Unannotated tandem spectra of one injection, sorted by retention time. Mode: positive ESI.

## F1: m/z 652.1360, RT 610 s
strong (>30%): 117.0954 133.0903 389.2498 447.2972 505.3338 648.7675 649.1068 649.4350
medium (5-30%): 89.0652 157.1247 175.1366 380.2485 405.2477 417.2672 463.2891 504.3281 563.3745 621.4163

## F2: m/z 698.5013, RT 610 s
strong (>30%): 89.0639 117.0959 133.0917 141.1692 157.1279 175.1344 177.1165 375.2336 389.2553 403.2387 417.2698 461.2773 463.2871 505.3390 678.1136 678.4587 679.4543 696.7924

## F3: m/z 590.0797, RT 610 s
strong (>30%): 389.2495 588.4224
medium (5-30%): 87.0472 117.0954 133.0907 175.1369 313.2014 447.2978 487.3238 496.3312 505.3329 563.3754 587.4083 587.4546 587.5498 588.5553

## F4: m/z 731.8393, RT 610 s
strong (>30%): 728.0095 728.5129 729.0120
medium (5-30%): 87.0492 99.0860 117.0940 175.1348 233.1761 373.2445 409.2721 417.2660 447.2935 563.3793 678.4610 679.4694 698.9858 723.4803 729.5141

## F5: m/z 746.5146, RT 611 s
strong (>30%): 89.0666 117.0946 175.1396 233.1777 440.2786 447.2953 469.2882 469.7926 498.3033 505.3380 556.3557 563.3809 585.8787 621.4171 679.4662 737.5003 741.4554 743.5101

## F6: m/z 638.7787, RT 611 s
strong (>30%): 99.0846 108.0912 117.0942 157.1283 175.1378 233.1769 361.2220 380.2468 389.2523 419.2643 424.2717 447.2960 482.3138 505.3370 511.3394 563.3802 603.4218 621.4167

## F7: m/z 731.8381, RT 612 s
strong (>30%): 447.2917 728.0119 728.5111 729.0161
medium (5-30%): 87.0493 99.0857 117.0950 133.0904 157.1256 175.1382 389.2482 418.2540 438.2864 505.3290 563.3672 621.4067 679.4584 729.5178

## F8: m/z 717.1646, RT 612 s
strong (>30%): 87.0477 99.0852 115.0810 117.0947 133.0891 157.1264 175.1360 177.1157 389.2556 429.2864 505.3318 607.3963 621.4266 679.4669 709.4761 711.4453 713.5087 714.0047

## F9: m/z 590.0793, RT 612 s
strong (>30%): 587.4517 588.4202
medium (5-30%): 115.0799 117.0957 175.1355 233.1814 371.2467 380.2486 389.2539 409.2719 438.7939 445.2822 447.3030 496.8302 505.3386 563.3810 587.5529 588.5461

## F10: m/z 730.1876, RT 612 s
strong (>30%): 727.5085 728.0125 728.5145
medium (5-30%): 117.0959 447.2906 563.3746 679.4647 726.8238 727.1548 727.8182
weak (<5%): 99.0864 175.1365 177.1162 389.2547 418.2552 505.3344 534.3441 621.4060

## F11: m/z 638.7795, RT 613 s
strong (>30%): 99.0837 117.0959 157.1261 175.1377 361.2181 389.2517 409.2772 419.2644 438.2911 447.2963 453.2974 477.3075 505.3330 535.3440 563.3748 621.4164 635.4258
medium (5-30%): 424.2739

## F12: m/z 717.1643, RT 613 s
strong (>30%): 99.0849 117.0958 133.0909 157.1239 175.1358 371.2461 421.2365 425.2603 445.2802 447.2971 483.2986 505.3406 563.3810 570.8707 599.3903 653.4211 679.4591 713.5039

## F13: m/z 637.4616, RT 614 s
strong (>30%): 634.0958 634.4307 634.7627
medium (5-30%): 117.0955 389.2521 395.2533 419.2642 424.2708 447.2905 453.2974 505.3366 535.3510 563.3770 593.3885 621.4215 622.4274 635.1063 635.4122

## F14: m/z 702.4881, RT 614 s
strong (>30%): 698.9923 699.4946
medium (5-30%): 99.0848 117.0972 133.0908 141.1682 157.1259 175.1373 186.1295 403.2589 447.2945 475.8138 490.3156 505.3416 621.4381 698.5024 699.9893 700.4948

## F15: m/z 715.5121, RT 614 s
strong (>30%): 117.0961 233.1785 712.1397 712.4895 712.8052 713.0057 713.5012
medium (5-30%): 157.1249 175.1354 186.1275 425.2597 447.2921 454.2951 505.3388 512.3259 563.3789 621.4190 713.1385

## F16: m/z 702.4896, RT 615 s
strong (>30%): 117.0958 447.2943 698.9907 699.4902 699.9933
medium (5-30%): 99.0840 133.0894 157.1255 175.1367 177.1191 186.1290 389.2531 438.2960 467.3061 491.3174 548.3586 563.3779 679.4732

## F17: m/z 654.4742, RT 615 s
strong (>30%): 71.0911 85.1069 103.0778 117.0906 133.0906 141.1683 175.1392 199.2069 228.1743 389.2537 447.2964 475.3057 505.3400 564.3835 634.0956 634.4186 651.4244 652.7724

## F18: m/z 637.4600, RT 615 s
strong (>30%): 634.0978 634.4315 634.7605
medium (5-30%): 117.0960 175.1368 331.2169 361.2234 389.2530 419.2584 447.2974 453.2906 505.3340 563.3578 621.4187 633.9520 635.0945 635.1734 635.4225

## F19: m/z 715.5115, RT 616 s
strong (>30%): 712.1432 712.4943 712.8158 713.0044 713.4993
medium (5-30%): 99.0881 117.0953 157.1088 175.1367 389.2536 438.2903 447.2932 541.3524 563.3771 621.4213 711.4526 711.8014 713.1443

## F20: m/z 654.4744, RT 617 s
strong (>30%): 85.1054 99.0865 117.0928 141.1679 175.1383 177.1154 313.2031 317.1978 375.2298 505.3355 563.3787 621.4286 634.4272 639.1052 651.4376

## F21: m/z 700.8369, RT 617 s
strong (>30%): 447.2950 679.4611 697.4623 697.8002 698.1326 698.4880 698.9878
medium (5-30%): 115.0809 117.0956 133.0893 157.1269 175.1372 389.2549 403.2527 490.3135 505.3380 519.3324 621.4139

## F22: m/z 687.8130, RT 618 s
strong (>30%): 99.0853 117.0955 177.1149 313.1980 380.2485 389.2489 446.2900 447.2920 468.3003 497.3250 505.3412 526.3495 563.3705 621.4180 679.4647 683.9879 684.4855 684.9908

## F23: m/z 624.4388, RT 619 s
strong (>30%): 622.0305
medium (5-30%): 540.0050
weak (<5%): 393.9766 455.9919 477.9906 558.0198 621.4175

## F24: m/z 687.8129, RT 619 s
strong (>30%): 99.0831 115.0801 117.0949 175.1358 380.2433 389.2533 410.2646 447.2929 467.3073 497.3236 505.3336 563.3862 621.4158 679.4555 681.4413 683.9871 684.4887 684.9863

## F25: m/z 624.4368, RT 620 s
strong (>30%): 622.0287
medium (5-30%): 540.0051
weak (<5%): 393.9700 475.9938 477.9873 558.0168 621.4172 622.4214

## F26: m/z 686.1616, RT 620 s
strong (>30%): 683.1231 683.4826 683.9849 684.4867
medium (5-30%): 117.0956 157.1280 175.1393 389.2602 410.2659 447.2901 468.2932 505.3338 563.3757 584.3824 679.4628 682.4510 682.7914 683.7930

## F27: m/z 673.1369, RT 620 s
strong (>30%): 99.0861 117.0954 133.0911 175.1388 215.1478 233.1771 389.2521 395.2560 405.2502 446.7908 447.2936 453.7923 475.3045 504.3297 505.3347 533.3480 563.3759 621.4095

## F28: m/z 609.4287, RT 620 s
strong (>30%): 81.0339 115.0793 117.0964 175.1355 255.1595 313.2013 331.2152 389.2510 409.2692 429.2899 438.7924 447.2941 467.3166 496.3271 505.3414 561.3671 563.3763 607.4044

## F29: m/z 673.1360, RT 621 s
strong (>30%): 99.0837 115.0811 117.0948 133.0892 175.1356 389.2528 405.2402 409.2684 447.2951 467.3107 482.3092 491.3259 504.3278 505.3324 535.3500 563.3773 621.4182 669.9545

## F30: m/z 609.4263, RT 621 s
strong (>30%): 175.1392 233.1771 389.2549 409.7724 447.2934 467.3125 496.3309 505.3358 563.3718 606.4008 607.4070
medium (5-30%): 117.0954 133.0913 186.1246 313.2010 342.2209 409.2723 438.2857

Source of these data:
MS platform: impact
Study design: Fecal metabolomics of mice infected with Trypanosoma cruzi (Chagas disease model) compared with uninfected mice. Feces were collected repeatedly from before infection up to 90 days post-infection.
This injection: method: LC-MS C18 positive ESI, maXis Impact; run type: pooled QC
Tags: Chagas, fecal, Trypanosoma cruzi
